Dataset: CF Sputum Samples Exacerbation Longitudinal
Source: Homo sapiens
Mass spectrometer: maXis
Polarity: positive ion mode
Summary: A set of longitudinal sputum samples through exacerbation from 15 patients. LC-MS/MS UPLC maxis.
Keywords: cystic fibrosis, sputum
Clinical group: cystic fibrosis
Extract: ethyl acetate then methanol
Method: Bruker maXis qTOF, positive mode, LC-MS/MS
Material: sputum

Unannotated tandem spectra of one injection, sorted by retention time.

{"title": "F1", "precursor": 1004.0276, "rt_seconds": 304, "data": [[306.1438, 0.34], [366.3915, 0.43], [401.2118, 0.30], [425.1664, 0.38], [609.3447, 0.30], [775.6276, 0.24], [808.6627, 0.24], [847.1531, 0.31], [919.0190, 0.20], [920.1777, 0.24], [922.0623, 0.20], [929.3770, 0.30], [931.9877, 0.19], [940.0676, 0.20], [943.5734, 0.27], [943.9935, 1.00], [945.0173, 0.24], [963.8986, 0.27]]}

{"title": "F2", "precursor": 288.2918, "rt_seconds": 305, "data": [[120.1023, 0.22], [156.9399, 0.13], [164.9276, 0.18], [170.0660, 0.15], [176.9392, 0.13], [200.9347, 0.16], [214.2535, 0.20], [215.2470, 0.13], [219.8969, 0.16], [220.9458, 0.15], [221.9261, 0.17], [224.9158, 0.13], [228.9331, 0.16], [230.8734, 0.15], [237.8871, 0.14], [261.9360, 0.15], [270.9178, 0.17], [288.2922, 1.00]]}

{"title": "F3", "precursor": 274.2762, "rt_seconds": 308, "data": [[102.0943, 0.78], [105.9207, 0.44], [152.9565, 0.84], [158.9261, 0.65], [168.9285, 0.60], [180.9271, 0.47], [180.9514, 0.85], [194.9067, 0.50], [195.9306, 0.46], [200.9516, 0.48], [204.9179, 0.44], [212.9436, 0.46], [221.9278, 0.51], [221.9854, 0.42], [234.9630, 1.00], [243.9042, 0.45], [244.9248, 0.44], [274.2787, 0.53]]}

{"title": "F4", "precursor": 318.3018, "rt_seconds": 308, "data": [[102.0900, 0.21], [134.9489, 0.21], [152.9550, 0.29], [156.0212, 0.24], [176.0376, 0.20], [180.0367, 0.22], [188.1398, 0.26], [213.8774, 0.24], [247.9271, 0.21], [248.9415, 0.27], [256.2673, 1.00], [260.9138, 0.22], [269.9196, 0.44], [275.9066, 0.21], [290.9089, 0.20], [296.9167, 0.28], [300.2963, 0.22], [318.3023, 0.21]]}

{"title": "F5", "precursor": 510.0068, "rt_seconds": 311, "data": [[235.1111, 0.14], [326.8896, 0.18], [386.9421, 0.15], [388.9005, 0.33], [389.8681, 0.15], [392.8722, 0.17], [398.8235, 0.14], [404.8836, 0.15], [405.3603, 0.16], [409.1635, 1.00], [410.1683, 0.58], [413.3005, 0.15], [424.9982, 0.14], [437.1129, 0.17], [438.7205, 0.17], [450.2252, 0.14], [451.1505, 0.19], [508.3742, 0.16]]}

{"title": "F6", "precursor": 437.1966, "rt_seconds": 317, "data": [[149.0581, 0.21], [198.1067, 0.19], [247.0504, 0.27], [284.8742, 0.23], [303.3644, 0.23], [318.9041, 0.20], [339.2126, 0.20], [344.8698, 0.20], [360.8546, 0.21], [363.8816, 0.20], [364.7971, 0.25], [366.8578, 0.21], [372.8677, 0.23], [374.8434, 0.20], [394.1513, 0.20], [400.8013, 0.20], [420.7664, 0.20], [437.1982, 1.00]]}

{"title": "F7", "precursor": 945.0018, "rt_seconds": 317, "data": [[197.1191, 0.64], [199.1922, 0.70], [217.1344, 0.68], [362.7208, 0.61], [371.1612, 0.68], [388.1645, 0.60], [441.3966, 0.70], [462.7603, 0.76], [463.2741, 0.55], [486.2819, 0.85], [501.1843, 0.68], [638.0612, 0.56], [704.3798, 0.59], [721.0682, 1.00], [781.1857, 0.55], [786.6967, 0.64], [883.1343, 0.83], [944.9974, 0.64]]}

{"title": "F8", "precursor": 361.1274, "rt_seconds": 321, "data": [[160.9771, 0.39], [162.0908, 0.50], [174.0884, 0.54], [183.0939, 0.44], [189.0954, 0.81], [196.1032, 0.72], [216.1209, 0.41], [251.9545, 0.40], [256.0077, 1.00], [257.0088, 0.55], [258.0018, 0.62], [282.8623, 0.42], [294.1332, 0.40], [294.8731, 0.43], [316.9028, 0.51], [326.1080, 0.71], [348.1811, 0.43], [352.1294, 0.41]]}

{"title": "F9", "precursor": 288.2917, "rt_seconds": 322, "data": [[102.0917, 0.32], [106.0853, 0.54], [107.0894, 0.14], [115.0650, 0.16], [118.9181, 0.16], [135.0449, 0.15], [169.0812, 0.14], [186.9433, 0.19], [200.9432, 0.19], [208.8827, 0.18], [216.9263, 0.28], [231.2304, 0.15], [244.2618, 0.26], [246.9066, 0.15], [254.9422, 0.14], [270.2808, 0.55], [271.2875, 0.16], [288.2875, 1.00]]}

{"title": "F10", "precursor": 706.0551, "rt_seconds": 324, "data": [[141.0609, 0.48], [158.0900, 0.44], [184.0700, 0.44], [229.1547, 0.79], [235.1447, 0.41], [369.0515, 0.40], [437.1938, 0.68], [438.2025, 0.42], [494.8111, 0.43], [521.1526, 0.41], [533.7860, 0.57], [593.7060, 0.44], [600.7924, 0.43], [624.8286, 0.46], [642.7047, 0.42], [644.0060, 1.00], [645.7607, 0.44], [652.2047, 0.41]]}

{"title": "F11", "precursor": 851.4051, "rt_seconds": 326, "data": [[175.1225, 0.07], [217.1080, 0.08], [249.1539, 0.07], [362.1411, 0.06], [408.1580, 0.06], [409.2443, 0.09], [436.1855, 0.06], [437.1960, 1.00], [438.2018, 0.52], [439.2014, 0.17], [589.2289, 0.07], [655.7011, 0.07], [664.2599, 0.07], [671.2025, 0.07], [727.2808, 0.07], [739.1959, 0.07], [808.0063, 0.08], [839.0341, 0.08]]}

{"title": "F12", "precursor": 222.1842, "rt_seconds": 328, "data": [[96.9365, 0.35], [97.9905, 0.31], [101.9442, 0.31], [116.9331, 0.28], [120.9538, 0.34], [122.9469, 0.51], [134.9425, 1.00], [140.9628, 0.69], [144.9057, 0.30], [152.9534, 0.87], [153.9524, 0.28], [154.9145, 0.43], [158.9703, 0.72], [160.9897, 0.28], [168.9673, 0.30], [176.9845, 0.53], [207.1118, 0.37], [209.9599, 0.33]]}

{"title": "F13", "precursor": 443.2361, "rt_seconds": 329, "data": [[227.9915, 0.07], [265.0341, 0.06], [298.9264, 0.07], [312.8521, 0.06], [321.8893, 0.08], [327.1020, 0.06], [337.4043, 0.06], [346.1498, 0.07], [352.7384, 0.06], [354.8835, 0.06], [371.8785, 0.07], [374.9012, 0.07], [378.8459, 0.07], [383.1891, 0.06], [399.1721, 0.10], [410.3724, 0.08], [421.3218, 0.07], [443.2355, 1.00]]}

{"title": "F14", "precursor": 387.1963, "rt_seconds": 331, "data": [[147.1195, 0.08], [175.0163, 1.00], [176.0233, 0.10], [177.0239, 0.06], [184.9594, 0.06], [193.0247, 0.05], [210.9733, 0.06], [227.0505, 0.09], [231.0793, 0.17], [236.9825, 0.06], [247.1255, 0.06], [276.0710, 0.09], [295.1944, 0.10], [298.8955, 0.06], [329.8794, 0.07], [330.8923, 0.06], [331.1308, 0.28], [370.8813, 0.06]]}

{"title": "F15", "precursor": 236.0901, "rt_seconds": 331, "data": [[98.9899, 0.63], [110.9733, 0.52], [123.0377, 0.59], [133.0713, 0.54], [134.9466, 0.52], [149.9999, 0.66], [169.9466, 0.58], [182.9399, 0.62], [184.9486, 0.59], [191.0308, 0.60], [191.9396, 0.51], [198.9293, 0.62], [200.9470, 1.00], [208.9575, 0.56], [210.9511, 0.59], [221.9647, 0.61], [228.8789, 0.54], [230.9339, 0.54]]}

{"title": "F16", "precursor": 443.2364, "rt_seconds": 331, "data": [[143.0240, 0.65], [147.1158, 0.52], [166.0413, 0.58], [230.9339, 0.59], [234.9006, 0.54], [265.8447, 0.49], [331.1372, 0.49], [332.2114, 0.48], [335.8816, 0.59], [340.8383, 0.57], [346.2164, 0.55], [360.8470, 0.65], [365.8089, 0.56], [397.8900, 0.50], [410.4006, 0.49], [439.7007, 0.52], [441.2796, 0.49], [443.2310, 1.00]]}

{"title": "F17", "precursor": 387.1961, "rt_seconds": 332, "data": [[101.0579, 0.05], [175.0170, 1.00], [176.0181, 0.13], [177.0220, 0.05], [181.0300, 0.08], [184.0538, 0.05], [204.9179, 0.05], [227.0479, 0.16], [231.0814, 0.16], [266.9361, 0.05], [270.9211, 0.05], [273.8576, 0.06], [275.0704, 0.22], [297.9019, 0.05], [300.8772, 0.05], [306.8372, 0.05], [316.8519, 0.07], [331.1376, 0.19]]}

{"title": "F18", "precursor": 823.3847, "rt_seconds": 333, "data": [[147.0745, 0.13], [169.9829, 0.09], [406.7198, 0.12], [409.1801, 0.20], [415.2490, 0.11], [431.2285, 0.10], [437.1963, 1.00], [438.2025, 0.45], [439.2075, 0.14], [567.8133, 0.10], [579.3383, 0.14], [596.2255, 0.10], [653.7711, 0.14], [663.6958, 0.16], [728.1774, 0.13], [739.3583, 0.12], [776.4093, 0.10], [787.9700, 0.11]]}

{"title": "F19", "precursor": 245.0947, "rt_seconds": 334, "data": [[93.0196, 0.19], [105.0683, 0.20], [107.0857, 0.58], [123.0371, 0.17], [128.9890, 0.15], [135.0810, 1.00], [137.0424, 0.15], [148.0829, 0.15], [156.0063, 0.15], [156.0411, 0.15], [161.9305, 0.17], [169.0595, 0.19], [176.8968, 0.15], [196.9502, 0.16], [203.9135, 0.17], [212.9145, 0.16], [213.9161, 0.19], [230.9328, 0.29]]}

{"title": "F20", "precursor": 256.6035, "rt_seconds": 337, "data": [[97.9932, 0.13], [98.9754, 0.23], [107.0869, 0.36], [110.9748, 0.22], [112.9937, 0.19], [119.0865, 0.27], [135.0813, 1.00], [140.9858, 0.18], [143.0026, 0.20], [155.0027, 0.15], [169.0515, 0.32], [177.0891, 0.16], [191.9506, 0.14], [218.9377, 0.19], [222.9433, 0.22], [234.0291, 0.13], [234.9451, 0.15], [236.9438, 0.22]]}

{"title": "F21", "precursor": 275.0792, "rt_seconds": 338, "data": [[99.9910, 0.35], [107.0859, 0.67], [110.9775, 0.37], [112.0472, 0.34], [117.0655, 0.32], [135.0818, 1.00], [155.0035, 0.32], [156.0461, 0.71], [169.0528, 0.54], [173.0219, 0.39], [178.0642, 0.36], [212.9398, 0.37], [213.9525, 0.32], [216.9432, 0.41], [230.9334, 0.53], [239.9359, 0.35], [240.9573, 0.39], [241.9408, 0.38]]}

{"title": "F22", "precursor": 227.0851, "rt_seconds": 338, "data": [[107.0853, 1.00], [109.0674, 0.48], [128.9867, 0.48], [135.0761, 0.73], [137.9315, 0.54], [142.9526, 0.50], [143.9992, 0.57], [154.9269, 0.56], [158.9947, 0.47], [163.1611, 0.45], [164.9301, 0.54], [165.9259, 0.48], [174.9573, 0.54], [176.0772, 0.46], [182.9431, 0.54], [191.9396, 0.46], [211.1265, 0.63], [218.9005, 0.49]]}

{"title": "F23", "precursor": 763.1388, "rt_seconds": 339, "data": [[184.0872, 0.26], [187.1457, 1.00], [188.1520, 0.21], [215.1433, 0.47], [216.1443, 0.21], [225.1158, 0.21], [227.1779, 0.25], [343.2044, 0.66], [344.2012, 0.25], [437.1909, 0.39], [439.2020, 0.22], [453.2411, 0.31], [606.7781, 0.18], [609.7624, 0.20], [623.3569, 0.18], [668.0713, 0.22], [668.1999, 0.21], [696.6840, 0.22]]}

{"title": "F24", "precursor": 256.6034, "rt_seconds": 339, "data": [[107.0844, 0.39], [108.0865, 0.22], [116.0213, 0.23], [124.9947, 0.24], [135.0811, 1.00], [135.8498, 0.23], [140.9861, 0.22], [145.0298, 0.24], [161.0024, 0.26], [173.0140, 0.22], [198.9242, 0.31], [216.9304, 0.22], [234.9385, 0.73], [235.9389, 0.22], [236.7864, 0.23], [237.9485, 0.33], [238.9350, 0.22], [252.9528, 0.33]]}

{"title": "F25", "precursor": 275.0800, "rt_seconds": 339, "data": [[107.0848, 0.94], [132.0411, 0.34], [135.0810, 1.00], [140.9864, 0.65], [146.0387, 0.32], [147.0409, 0.36], [155.0012, 0.49], [156.0471, 0.61], [169.0489, 0.32], [185.0146, 0.33], [194.9429, 0.39], [198.9676, 0.33], [203.0193, 0.47], [209.9512, 0.39], [210.9656, 0.37], [231.9391, 0.46], [239.9376, 0.39], [244.9185, 0.32]]}

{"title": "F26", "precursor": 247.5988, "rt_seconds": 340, "data": [[96.0219, 0.19], [98.9757, 0.32], [107.0852, 0.74], [110.9761, 0.56], [111.0240, 0.14], [119.0850, 0.27], [124.9900, 0.18], [131.0290, 0.14], [135.0815, 1.00], [140.0526, 0.16], [140.9867, 0.32], [156.0450, 0.19], [158.9960, 0.15], [165.1500, 0.15], [169.0540, 0.22], [178.0549, 0.14], [185.0120, 0.17], [191.0368, 0.17]]}

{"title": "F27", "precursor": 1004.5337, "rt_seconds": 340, "data": [[136.0764, 1.00], [283.1269, 0.61], [284.1334, 0.66], [295.1143, 0.33], [414.1761, 0.95], [415.1698, 0.88], [437.2029, 0.54], [457.2656, 0.38], [495.2406, 0.31], [513.2416, 0.61], [514.2480, 0.50], [676.4462, 0.32], [702.2897, 0.35], [841.2203, 0.36], [944.0008, 0.95], [945.0012, 0.39], [954.2653, 0.32], [971.4763, 0.32]]}

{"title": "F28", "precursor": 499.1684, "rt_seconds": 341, "data": [[124.9970, 0.44], [143.0026, 0.29], [152.9884, 0.41], [185.0137, 0.51], [210.0551, 0.27], [251.0625, 0.34], [259.9492, 0.30], [265.0827, 0.29], [295.0816, 0.39], [303.1201, 0.35], [348.1373, 0.28], [389.4556, 0.27], [389.9664, 0.31], [437.1996, 1.00], [438.2064, 0.29], [439.1915, 0.34], [453.1530, 0.29], [471.1661, 0.26]]}

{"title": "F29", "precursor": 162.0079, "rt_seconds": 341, "data": [[104.0488, 0.31], [107.0462, 0.28], [115.9684, 0.72], [116.0041, 0.37], [121.0874, 0.29], [122.0265, 0.36], [122.9519, 0.38], [124.9761, 0.71], [127.0053, 0.28], [133.9810, 1.00], [135.1061, 0.70], [140.0290, 0.41], [140.9620, 0.36], [142.9869, 0.41], [146.0897, 0.41], [149.1213, 0.58], [156.9609, 0.42], [158.9734, 0.30]]}

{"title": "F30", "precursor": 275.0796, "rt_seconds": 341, "data": [[107.0873, 0.44], [128.9857, 0.44], [135.0844, 1.00], [140.9868, 0.31], [149.0362, 0.37], [152.9580, 0.58], [159.0336, 0.37], [160.0517, 0.37], [168.0089, 0.33], [169.0502, 0.66], [178.0555, 0.55], [198.9270, 0.31], [198.9592, 0.31], [210.9531, 0.37], [230.9357, 0.79], [233.0406, 0.31], [235.9144, 0.32], [254.0977, 0.33]]}

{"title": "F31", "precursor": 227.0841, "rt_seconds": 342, "data": [[84.9599, 0.37], [100.9939, 0.39], [101.9489, 0.58], [110.9775, 0.39], [134.9513, 0.41], [137.9759, 0.36], [138.9665, 0.34], [143.9976, 1.00], [144.9896, 0.38], [158.9684, 0.37], [160.9209, 0.39], [166.9426, 0.39], [168.9544, 0.37], [179.9193, 0.34], [184.9704, 0.44], [186.9243, 0.45], [191.9390, 0.50], [209.9429, 0.44]]}

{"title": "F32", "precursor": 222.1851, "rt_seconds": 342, "data": [[100.9439, 0.35], [101.9502, 0.28], [110.9754, 0.35], [113.9640, 0.29], [116.9320, 0.30], [122.9509, 0.65], [134.9429, 1.00], [136.9632, 0.44], [139.9607, 0.34], [140.9618, 0.99], [144.9105, 0.32], [158.9703, 0.43], [169.9414, 0.28], [171.9581, 0.31], [176.9845, 0.43], [192.8893, 0.29], [206.9886, 0.28], [212.9261, 0.35]]}

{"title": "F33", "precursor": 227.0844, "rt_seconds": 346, "data": [[96.0242, 0.29], [98.9743, 0.59], [101.9500, 0.30], [105.0717, 0.58], [107.0848, 0.65], [110.9747, 0.53], [131.0040, 0.30], [135.0829, 0.64], [136.9911, 0.32], [143.9777, 0.26], [143.9973, 1.00], [166.9966, 0.27], [173.9341, 0.26], [174.9277, 0.33], [183.9512, 0.31], [184.9667, 0.39], [191.9451, 0.36], [200.9432, 0.33]]}

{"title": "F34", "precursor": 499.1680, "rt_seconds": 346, "data": [[133.0988, 0.30], [185.0161, 0.33], [190.9785, 0.30], [217.0494, 0.69], [231.0222, 0.51], [233.0501, 0.40], [249.0323, 0.34], [251.0585, 1.00], [259.0760, 0.31], [293.0675, 0.48], [297.0884, 0.30], [307.0876, 0.33], [311.2595, 0.44], [319.0840, 0.63], [337.0993, 0.54], [365.0956, 0.72], [366.1013, 0.37], [471.1668, 0.62]]}

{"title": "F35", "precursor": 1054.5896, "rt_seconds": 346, "data": [[129.0500, 0.17], [163.0645, 0.22], [269.1126, 0.15], [358.1731, 1.00], [359.1784, 0.18], [437.1896, 0.27], [437.2170, 0.31], [471.2630, 0.22], [512.2812, 0.16], [584.3405, 0.16], [821.3497, 0.11], [907.5675, 0.12], [911.7212, 0.14], [937.5797, 0.20], [943.9769, 0.12], [975.6058, 0.12], [984.5902, 0.10], [1035.0288, 0.11]]}

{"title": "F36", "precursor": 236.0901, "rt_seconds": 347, "data": [[98.9740, 0.55], [98.9879, 0.29], [103.1009, 0.33], [107.0845, 1.00], [110.9759, 0.41], [112.9918, 0.44], [117.9349, 0.30], [119.0875, 0.50], [131.9579, 0.30], [135.0809, 0.78], [136.9913, 0.29], [138.0928, 0.30], [146.9201, 0.30], [147.0361, 0.32], [150.0487, 0.30], [173.9052, 0.36], [175.9241, 0.29], [191.9396, 0.31]]}

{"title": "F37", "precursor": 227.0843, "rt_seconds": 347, "data": [[98.9784, 0.33], [105.0658, 0.21], [107.0862, 1.00], [110.9753, 0.60], [112.0219, 0.23], [120.0843, 0.27], [128.9874, 0.23], [133.0653, 0.26], [135.0817, 0.83], [139.9678, 0.19], [143.9931, 0.29], [155.0123, 0.20], [163.9731, 0.20], [166.9437, 0.25], [183.1100, 0.23], [185.0126, 0.26], [191.9396, 0.22], [202.9645, 0.36]]}

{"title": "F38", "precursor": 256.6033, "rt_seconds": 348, "data": [[98.9775, 0.37], [105.0690, 0.39], [107.0851, 0.95], [108.0885, 0.27], [110.9758, 0.30], [119.0867, 0.34], [135.0826, 1.00], [139.0393, 0.38], [155.0004, 0.25], [158.9951, 0.40], [169.0517, 0.53], [207.0144, 0.30], [214.9177, 0.30], [225.0224, 0.31], [232.9268, 0.30], [234.9420, 0.29], [236.0887, 0.27], [236.9502, 0.59]]}

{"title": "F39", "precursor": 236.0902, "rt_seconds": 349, "data": [[87.0195, 0.42], [96.0186, 0.40], [107.0854, 1.00], [112.9900, 0.38], [114.0347, 0.37], [116.9298, 0.36], [128.9912, 0.56], [131.0222, 0.44], [132.9772, 0.43], [135.0818, 0.87], [151.0572, 0.37], [155.9168, 0.40], [170.9574, 0.35], [178.0608, 0.37], [186.9236, 0.39], [195.9306, 0.39], [200.9529, 0.69], [211.9544, 0.35]]}

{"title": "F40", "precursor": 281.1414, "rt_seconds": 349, "data": [[91.0511, 0.36], [107.0859, 0.46], [110.9712, 0.38], [116.9880, 0.41], [135.0789, 0.44], [175.0581, 0.41], [193.0026, 0.38], [194.0796, 0.40], [198.9676, 0.39], [206.8884, 0.42], [215.9925, 0.39], [218.0768, 0.39], [224.9356, 0.37], [230.9278, 0.42], [233.0497, 0.42], [255.1012, 0.40], [256.9322, 0.41], [260.9181, 1.00]]}

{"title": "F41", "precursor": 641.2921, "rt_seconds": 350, "data": [[166.0413, 0.37], [175.0435, 0.23], [233.0755, 0.59], [234.0808, 0.19], [242.0832, 0.20], [283.0218, 0.73], [287.0078, 0.19], [300.1151, 0.60], [300.1526, 0.18], [338.2822, 0.21], [361.2808, 0.26], [367.1502, 1.00], [367.6526, 0.60], [434.2013, 0.33], [434.6946, 0.20], [437.1960, 0.30], [462.8588, 0.22], [552.3368, 0.20]]}

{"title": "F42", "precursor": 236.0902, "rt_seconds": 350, "data": [[87.0160, 0.27], [96.0205, 0.28], [98.9762, 0.41], [103.9858, 0.28], [107.0858, 1.00], [110.9762, 0.42], [114.0341, 0.26], [124.0321, 0.27], [125.0504, 0.25], [133.0391, 0.27], [135.0832, 0.39], [136.0865, 0.35], [143.0383, 0.25], [182.9377, 0.73], [183.9512, 0.28], [192.9390, 0.33], [200.9509, 0.53], [209.9541, 0.26]]}

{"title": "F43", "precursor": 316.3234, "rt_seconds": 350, "data": [[97.9905, 0.38], [106.0876, 1.00], [114.0277, 0.37], [117.0332, 0.44], [134.9466, 0.37], [143.1573, 0.38], [150.1340, 0.39], [156.0461, 0.58], [166.0951, 0.46], [170.9600, 0.39], [185.0163, 0.39], [204.1040, 0.53], [232.9343, 0.48], [251.8692, 0.40], [252.9474, 0.61], [258.9010, 0.40], [276.9158, 0.46], [288.8957, 0.42]]}

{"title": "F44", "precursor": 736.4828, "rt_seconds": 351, "data": [[133.0621, 0.05], [184.0766, 0.15], [303.1066, 0.05], [320.8963, 0.05], [321.2006, 0.06], [379.6637, 0.05], [386.1400, 0.05], [399.1415, 0.05], [437.1980, 1.00], [438.1997, 0.29], [439.2027, 0.08], [460.2231, 0.06], [487.0151, 0.06], [547.7672, 0.06], [564.5316, 0.06], [600.1048, 0.05], [652.0776, 0.05], [665.2605, 0.05]]}

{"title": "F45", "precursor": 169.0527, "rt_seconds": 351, "data": [[110.9754, 0.23], [116.9320, 0.33], [128.0258, 0.28], [129.0251, 0.32], [133.0231, 0.41], [134.9447, 1.00], [143.9824, 0.37], [150.9765, 0.24], [152.9502, 0.30], [153.9499, 0.29], [156.9922, 0.35]]}

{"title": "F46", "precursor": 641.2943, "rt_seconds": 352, "data": [[166.0413, 0.17], [233.0765, 0.65], [242.0863, 0.21], [243.0813, 0.19], [245.1024, 0.17], [283.0305, 0.18], [300.1172, 0.50], [367.1530, 1.00], [367.6524, 0.32], [367.7795, 0.19], [368.1578, 0.18], [368.6555, 0.17], [378.1490, 0.17], [416.0239, 0.21], [434.1923, 0.41], [437.1855, 0.23], [486.7516, 0.26], [556.3143, 0.25]]}

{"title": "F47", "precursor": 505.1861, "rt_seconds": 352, "data": [[120.0843, 0.15], [207.0488, 0.15], [225.0202, 0.14], [244.0628, 0.16], [303.1262, 0.26], [304.1518, 0.15], [311.2771, 0.15], [333.3877, 0.15], [399.1018, 0.19], [427.1056, 0.18], [429.0409, 0.16], [434.8814, 0.17], [437.1996, 1.00], [438.1985, 0.36], [440.2151, 0.15], [456.8242, 0.15], [479.1807, 0.17], [483.1797, 0.17]]}

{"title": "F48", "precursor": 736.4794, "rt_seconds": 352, "data": [[107.9644, 0.25], [119.0875, 0.29], [120.0799, 0.23], [184.0731, 0.44], [186.0817, 0.30], [213.1556, 0.26], [320.9082, 0.33], [362.8914, 0.20], [364.0031, 0.30], [437.1956, 1.00], [438.1982, 0.44], [446.8448, 0.23], [511.8398, 0.24], [554.5186, 0.21], [583.4123, 0.22], [588.7748, 0.22], [609.3398, 0.24], [634.7275, 0.20]]}

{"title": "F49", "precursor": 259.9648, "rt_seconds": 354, "data": [[101.0059, 0.20], [107.0832, 0.23], [112.0830, 0.23], [117.0375, 0.22], [122.0243, 0.21], [124.9725, 0.23], [125.0570, 0.20], [134.9397, 0.30], [147.0578, 0.21], [150.0365, 0.21], [183.9350, 0.23], [200.9281, 1.00], [210.9646, 0.26], [220.9281, 0.21], [234.9407, 0.21], [236.9493, 0.81], [252.9404, 0.24], [254.9626, 0.34]]}

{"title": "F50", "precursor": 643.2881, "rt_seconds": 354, "data": [[119.0875, 0.16], [166.0438, 0.16], [176.9973, 0.17], [203.0509, 0.19], [215.1769, 0.16], [265.0111, 0.49], [283.0216, 0.75], [349.0514, 0.17], [361.2769, 0.26], [402.2697, 0.30], [438.2014, 0.19], [463.2267, 1.00], [464.2278, 0.19], [481.2333, 0.31], [482.2443, 0.22], [502.1338, 0.17], [561.7499, 0.15], [643.2920, 0.89]]}

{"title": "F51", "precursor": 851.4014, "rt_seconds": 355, "data": [[123.9423, 0.24], [325.1720, 0.17], [325.2617, 0.16], [435.1927, 0.15], [437.1944, 1.00], [437.2716, 0.14], [438.1966, 0.21], [459.2435, 0.17], [559.0079, 0.17], [613.2271, 0.16], [618.2148, 0.13], [625.0127, 0.17], [644.0474, 0.14], [692.7760, 0.19], [712.9892, 0.16], [715.1963, 0.14], [742.1262, 0.14], [814.9967, 0.14]]}

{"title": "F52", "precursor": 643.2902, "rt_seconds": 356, "data": [[145.1037, 0.16], [162.0571, 0.20], [199.1108, 0.16], [203.0533, 0.43], [265.0106, 0.57], [266.0232, 0.20], [283.0214, 1.00], [332.1207, 0.16], [362.2787, 0.20], [383.2572, 0.25], [397.7868, 0.17], [463.2245, 0.69], [481.2369, 0.29], [506.5540, 0.16], [583.1287, 0.17], [625.3003, 0.25], [626.2572, 0.21], [643.2902, 0.93]]}

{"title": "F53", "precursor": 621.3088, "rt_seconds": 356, "data": [[123.0800, 0.50], [133.0919, 0.47], [146.9830, 0.46], [155.0079, 0.47], [157.1059, 0.46], [173.0193, 0.56], [187.1039, 0.53], [269.2307, 0.49], [300.7563, 0.45], [337.2932, 0.48], [343.2713, 0.52], [361.2743, 1.00], [362.2821, 0.91], [392.8209, 0.46], [428.8543, 0.50], [523.7957, 0.46], [540.0023, 0.76], [556.7516, 0.46]]}

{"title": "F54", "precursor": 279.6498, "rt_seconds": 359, "data": [[102.9292, 0.14], [112.9906, 0.42], [118.9197, 0.20], [121.0235, 0.14], [125.0005, 0.43], [126.0075, 0.15], [136.9342, 0.21], [140.0267, 0.14], [166.0662, 0.15], [169.0527, 0.19], [181.0271, 0.35], [184.0739, 0.70], [198.9684, 0.21], [228.9837, 0.34], [240.0986, 1.00], [241.1006, 0.18], [243.9291, 0.14], [256.0875, 0.15]]}

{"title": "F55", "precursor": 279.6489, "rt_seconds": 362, "data": [[104.1077, 0.23], [105.0051, 0.23], [125.0019, 0.57], [135.1201, 0.23], [143.9982, 0.23], [146.1133, 0.28], [159.1215, 0.22], [166.0659, 0.27], [184.0735, 1.00], [200.9488, 0.24], [207.9346, 0.26], [210.9626, 0.40], [233.9043, 0.28], [236.9437, 0.25], [240.1014, 0.49], [241.1087, 0.27], [255.0439, 0.24], [276.8993, 0.28]]}

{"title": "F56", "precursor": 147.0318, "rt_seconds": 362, "data": [[103.9574, 0.42], [104.0082, 0.38], [105.9986, 0.48], [106.9638, 0.62], [116.9337, 1.00], [119.0658, 0.48], [124.0147, 0.31], [131.9601, 0.42], [134.0922, 0.45], [134.9397, 0.56], [135.1039, 0.52], [143.1311, 0.13], [143.1645, 0.15]]}

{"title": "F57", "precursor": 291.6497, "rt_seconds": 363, "data": [[101.9502, 0.41], [124.9992, 0.45], [136.9309, 0.61], [149.1359, 0.42], [154.0512, 0.43], [154.9417, 0.55], [184.0728, 0.53], [185.9080, 0.46], [187.0277, 0.44], [206.9743, 0.47], [225.9646, 0.41], [226.9530, 0.41], [228.9782, 0.45], [240.1024, 1.00], [252.9189, 0.42], [260.9290, 0.61], [269.9261, 0.44], [274.9059, 0.47]]}

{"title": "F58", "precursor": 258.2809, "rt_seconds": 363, "data": [[110.9778, 0.46], [117.0375, 0.44], [123.0399, 0.43], [163.0849, 0.51], [164.0801, 0.42], [169.0320, 0.54], [169.0540, 0.39], [198.9191, 0.64], [200.9290, 0.97], [211.0774, 0.59], [216.9296, 0.70], [217.9301, 0.43], [218.9323, 1.00], [236.9513, 0.92], [238.9350, 0.45], [245.9443, 0.43], [254.9559, 0.90], [258.2834, 0.41]]}

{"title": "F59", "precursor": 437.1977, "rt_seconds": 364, "data": [[120.0864, 0.09], [153.0352, 0.09], [167.0455, 0.08], [169.0501, 0.11], [184.0700, 0.15], [253.1247, 0.10], [259.1010, 0.12], [303.1242, 0.32], [322.3513, 0.09], [330.8887, 0.09], [338.2127, 0.09], [358.3712, 0.09], [360.1819, 0.09], [378.0135, 0.09], [380.0439, 0.11], [383.8595, 0.09], [389.8406, 0.09], [437.1965, 1.00]]}

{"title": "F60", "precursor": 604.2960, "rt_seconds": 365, "data": [[104.1077, 1.00], [104.1401, 0.14], [125.0014, 0.17], [216.9937, 0.16], [239.0765, 0.14], [285.1699, 0.15], [319.2078, 0.23], [320.3202, 0.15], [337.2054, 0.33], [339.2932, 0.18], [360.1404, 0.18], [443.1826, 0.20], [473.2090, 0.19], [499.2121, 0.22], [502.2653, 0.52], [503.2596, 0.18], [558.2892, 0.35], [604.3015, 0.24]]}

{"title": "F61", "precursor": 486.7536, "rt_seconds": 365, "data": [[104.1044, 0.37], [210.9646, 0.30], [223.1225, 0.30], [250.1192, 0.37], [252.1314, 0.31], [280.1443, 0.33], [289.1552, 1.00], [300.1630, 0.35], [372.4391, 0.36], [379.1210, 0.44], [380.6882, 0.29], [401.1879, 0.33], [408.9987, 0.35], [420.2278, 0.30], [445.2354, 0.58], [446.2380, 0.46], [453.2115, 0.30], [486.7477, 0.29]]}

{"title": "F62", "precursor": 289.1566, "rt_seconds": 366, "data": [[104.1069, 0.44], [105.1120, 0.27], [112.9906, 0.53], [118.9224, 0.26], [130.0240, 0.21], [131.0014, 0.31], [136.9318, 1.00], [146.9758, 0.20], [154.9411, 0.35], [162.9471, 0.44], [171.0589, 0.22], [172.9500, 0.28], [180.9614, 0.26], [184.0745, 0.45], [192.9549, 0.26], [198.9675, 0.24], [210.9642, 0.24], [216.9781, 0.25]]}

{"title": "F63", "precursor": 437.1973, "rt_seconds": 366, "data": [[117.0676, 0.31], [173.0801, 0.36], [249.0628, 0.25], [253.9042, 0.27], [278.8600, 0.26], [322.2036, 0.24], [325.3550, 0.31], [331.2472, 0.24], [339.8911, 0.31], [342.8401, 0.31], [348.0445, 0.25], [350.8943, 0.28], [353.3891, 0.33], [357.8553, 0.33], [365.1583, 0.27], [369.1280, 0.25], [408.0374, 0.28], [437.2013, 1.00]]}

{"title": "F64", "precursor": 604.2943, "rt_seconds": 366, "data": [[98.9879, 0.37], [104.1071, 1.00], [281.1345, 0.21], [327.8799, 0.21], [336.2136, 0.22], [345.2062, 0.21], [357.9983, 0.25], [388.8097, 0.25], [433.1524, 0.26], [439.2057, 0.20], [467.6839, 0.21], [473.2005, 0.21], [494.0278, 0.20], [502.2710, 0.56], [503.2939, 0.20], [516.0584, 0.22], [585.4282, 0.28], [604.2975, 0.21]]}

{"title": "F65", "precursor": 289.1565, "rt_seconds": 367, "data": [[104.1061, 1.00], [105.0704, 0.46], [112.9916, 0.80], [123.0179, 0.29], [124.9992, 0.40], [134.0557, 0.28], [136.9322, 0.64], [145.0974, 0.28], [154.9428, 0.72], [162.9463, 0.49], [180.9611, 0.52], [184.0727, 0.64], [192.9584, 0.45], [222.9383, 0.38], [231.0579, 0.33], [239.9513, 0.32], [246.9889, 0.29], [258.0531, 0.32]]}

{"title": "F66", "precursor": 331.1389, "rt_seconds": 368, "data": [[112.9887, 0.46], [133.0460, 0.45], [194.9467, 0.42], [209.9512, 0.50], [232.0694, 0.60], [233.0933, 1.00], [252.9062, 0.42], [256.0875, 0.43], [260.9192, 0.42], [270.9801, 0.41], [277.0847, 0.58], [279.9245, 0.47], [286.9674, 0.47], [287.0483, 0.43], [289.1561, 0.67], [290.1588, 0.53], [300.9221, 0.76], [317.0055, 0.46]]}

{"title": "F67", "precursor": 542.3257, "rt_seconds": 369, "data": [[104.1070, 1.00], [146.9822, 0.58], [184.0757, 0.97], [216.9890, 0.31], [312.9648, 0.32], [348.9733, 0.31], [386.9963, 0.27], [395.4875, 0.44], [404.4905, 0.26], [435.2010, 0.29], [451.4898, 0.28], [455.5320, 0.30], [483.2497, 0.69], [485.2524, 0.33], [487.8323, 0.28], [490.8216, 0.32], [507.4861, 0.27], [539.1701, 0.26]]}

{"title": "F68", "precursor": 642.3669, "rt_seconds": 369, "data": [[122.0630, 0.19], [140.0710, 0.27], [188.0956, 0.24], [189.0980, 0.32], [206.0952, 0.18], [207.1060, 0.16], [339.2912, 1.00], [340.3976, 0.15], [351.1292, 0.18], [497.7506, 0.15], [515.2901, 0.17], [516.3207, 0.18], [535.0558, 0.15], [558.3140, 0.48], [568.2307, 0.15], [573.0466, 0.22], [606.3713, 0.17], [624.3710, 0.17]]}

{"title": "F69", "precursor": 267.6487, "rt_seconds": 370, "data": [[98.9839, 0.61], [104.1076, 0.37], [112.9934, 0.38], [124.9990, 0.99], [131.0040, 0.37], [136.9303, 0.31], [139.0334, 0.25], [154.9422, 0.33], [162.9510, 0.57], [169.0475, 0.26], [172.9512, 0.41], [174.9014, 0.26], [180.9612, 0.55], [184.0764, 1.00], [198.9673, 0.43], [199.9091, 0.23], [210.9675, 0.37], [240.0982, 0.56]]}

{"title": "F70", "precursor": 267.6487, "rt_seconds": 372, "data": [[124.9985, 0.35], [130.0217, 0.21], [136.9319, 1.00], [142.0854, 0.23], [142.9717, 0.25], [154.9458, 0.64], [174.9435, 0.21], [176.9663, 0.23], [184.0772, 0.72], [192.9573, 0.35], [210.9722, 0.55], [212.9958, 0.25], [215.0018, 0.41], [216.9937, 0.23], [228.9772, 0.30], [238.9288, 0.31], [240.1059, 0.47], [251.9071, 0.21]]}

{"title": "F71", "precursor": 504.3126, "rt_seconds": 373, "data": [[95.0887, 0.28], [105.0744, 0.33], [120.9680, 0.58], [121.1049, 0.37], [189.1703, 0.32], [198.0507, 0.30], [289.2539, 0.42], [319.0427, 0.28], [332.2972, 0.44], [339.2974, 1.00], [340.2901, 0.42], [343.1902, 0.28], [344.8661, 0.27], [348.1299, 0.27], [363.2937, 0.72], [364.2944, 0.54], [370.8867, 0.28], [404.6674, 0.28]]}

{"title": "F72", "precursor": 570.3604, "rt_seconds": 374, "data": [[104.1072, 0.20], [163.0162, 0.11], [177.0954, 0.13], [184.0740, 1.00], [184.1051, 0.12], [202.1298, 0.12], [288.1148, 0.12], [349.2857, 0.13], [363.2977, 0.16], [424.4691, 0.12], [455.7954, 0.12], [458.2844, 0.14], [475.2375, 0.12], [483.2451, 0.12], [501.2779, 0.11], [508.8365, 0.12], [525.0900, 0.12], [562.1461, 0.11]]}

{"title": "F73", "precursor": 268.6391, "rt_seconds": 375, "data": [[98.9899, 0.21], [116.9880, 0.16], [125.0014, 0.17], [136.9298, 0.17], [139.0299, 0.17], [152.9564, 0.17], [162.9461, 0.37], [164.9301, 0.21], [167.0459, 0.17], [170.9496, 0.17], [184.0747, 1.00], [190.9098, 0.20], [213.9512, 0.19], [223.0022, 0.17], [226.0125, 0.26], [236.9722, 0.23], [237.9362, 0.22], [244.9435, 0.17]]}

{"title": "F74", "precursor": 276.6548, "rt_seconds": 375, "data": [[104.1059, 1.00], [112.9940, 0.46], [117.9976, 0.35], [118.9203, 0.34], [136.9348, 0.49], [154.9382, 0.32], [178.9276, 0.32], [180.9526, 0.65], [184.0746, 0.52], [192.9575, 0.34], [193.9604, 0.62], [209.9656, 0.34], [210.9104, 0.32], [210.9664, 0.89], [212.9308, 0.37], [234.9494, 0.33], [243.9260, 0.34], [264.0662, 0.35]]}
